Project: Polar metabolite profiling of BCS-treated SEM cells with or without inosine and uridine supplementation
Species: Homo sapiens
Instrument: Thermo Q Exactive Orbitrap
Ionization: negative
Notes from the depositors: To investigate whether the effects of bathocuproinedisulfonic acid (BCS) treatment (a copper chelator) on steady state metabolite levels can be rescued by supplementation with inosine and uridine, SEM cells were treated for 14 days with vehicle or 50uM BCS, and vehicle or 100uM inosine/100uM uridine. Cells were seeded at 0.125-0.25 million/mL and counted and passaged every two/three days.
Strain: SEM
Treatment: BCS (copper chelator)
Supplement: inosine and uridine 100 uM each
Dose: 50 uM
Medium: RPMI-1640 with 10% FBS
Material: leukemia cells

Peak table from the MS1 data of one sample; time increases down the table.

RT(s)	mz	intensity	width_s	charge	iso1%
650	427.073	1.6e5	38	-	-
650	288.975	1.1e5	22	-	-
650	368.966	9.5e4	32	-	-
650	365.975	6.8e4	9	-	-
651	334.046	9.8e5	22	-	-
651	578.960	1.6e5	26	-	-
651	140.037	1.5e5	99	-	-
651	157.015	9.5e4	40	-	-
651	112.014	7.8e4	27	-	-
651	313.020	7.7e4	22	-	-
651	237.125	7.6e4	18	-	-
651	409.064	5.7e4	22	-	-
651	139.016	5.4e4	9	-	-
651	216.015	5.4e4	13	-	-
651	118.006	4.8e4	17	-	-
651	480.982	4.4e4	8	-	-
652	425.072	3.2e5	39	-	-
652	396.970	1.7e5	11	-	-
652	305.051	1.7e5	26	-	-
652	343.031	1.2e5	20	-	-
652	410.102	1.1e5	32	-	-
652	95.014	4.7e4	11	-	-
652	197.914	4.3e4	18	-	-
653	426.069	1.1e6	40	-	-
653	483.043	8.7e5	13	1	18
653	75.009	7.5e5	15	-	-
653	495.043	3.6e5	14	1	17
653	285.025	3.3e5	15	-	-
653	523.074	2.8e5	56	-	-
653	482.047	2.3e5	13	-	-
653	193.036	2.3e5	17	-	-
653	439.019	1.4e5	25	-	-
653	417.052	1.2e5	17	-	-
653	261.966	1.0e5	12	-	-
653	371.538	1.0e5	12	-	-
653	449.038	8.4e4	31	-	-
653	461.016	7.6e4	15	-	-
653	94.993	7.5e4	9	-	-
653	201.005	7.2e4	12	-	-
653	336.025	5.2e4	7	-	-
653	206.031	5.1e4	14	-	-
654	87.009	8.6e5	25	-	-
654	96.960	8.5e5	9	-	-
654	440.998	1.9e5	13	-	-
654	395.027	1.8e5	17	-	-
654	72.993	1.4e5	5	-	-
654	197.978	1.2e5	39	-	-
654	421.007	1.2e5	15	-	-
654	494.047	1.1e5	13	-	-
656	279.036	1.0e6	15	1	9
656	439.034	3.0e5	12	-	-
656	744.086	1.7e5	14	-	-
656	337.022	1.4e5	21	-	-
656	441.069	1.2e5	15	-	-
656	102.020	4.4e4	9	-	-
656	189.041	4.3e4	12	-	-
657	427.054	1.6e6	12	1	15
657	408.059	4.0e5	43	-	-
657	426.057	2.7e5	13	-	-
657	522.078	8.8e4	53	-	-
657	484.062	7.8e4	8	-	-
657	193.009	7.6e4	57	-	-
657	454.091	6.5e4	69	-	-
657	475.055	6.4e4	12	-	-
657	443.013	5.8e4	7	-	-
657	213.079	5.5e4	7	-	-
657	134.019	5.5e4	15	-	-
658	313.004	1.1e6	47	-	-
658	409.099	6.4e5	24	-	-
658	100.988	4.1e5	15	-	-
658	485.059	2.8e5	12	-	-
658	497.059	1.3e5	13	-	-
658	263.004	9.6e4	21	-	-
658	467.084	9.2e4	28	-	-
658	479.048	7.3e4	17	-	-
658	273.061	6.2e4	11	-	-
658	161.037	6.1e4	7	-	-
658	121.042	4.8e4	9	-	-
659	312.008	3.3e5	45	-	-
659	283.067	1.0e5	14	-	-
659	197.997	1.0e5	44	-	-
659	165.049	8.7e4	15	-	-
659	157.088	8.2e4	63	-	-
659	123.903	6.2e4	11	-	-
659	74.994	5.0e4	9	-	-
660	393.048	1.5e6	5	1	13
660	272.009	7.5e5	12	-	-
660	392.052	4.4e5	5	-	-
660	201.022	3.5e5	5	-	-
660	353.053	2.3e5	13	-	-
660	278.998	2.1e5	6	-	-
660	375.038	1.4e5	7	-	-
660	617.955	1.2e5	15	-	-
660	407.063	1.2e5	45	-	-
660	260.009	1.1e5	18	-	-
660	441.050	1.1e5	12	-	-
660	262.025	1.1e5	18	-	-
660	451.054	8.9e4	11	-	-
660	318.992	8.4e4	18	-	-
660	322.010	7.9e4	14	-	-
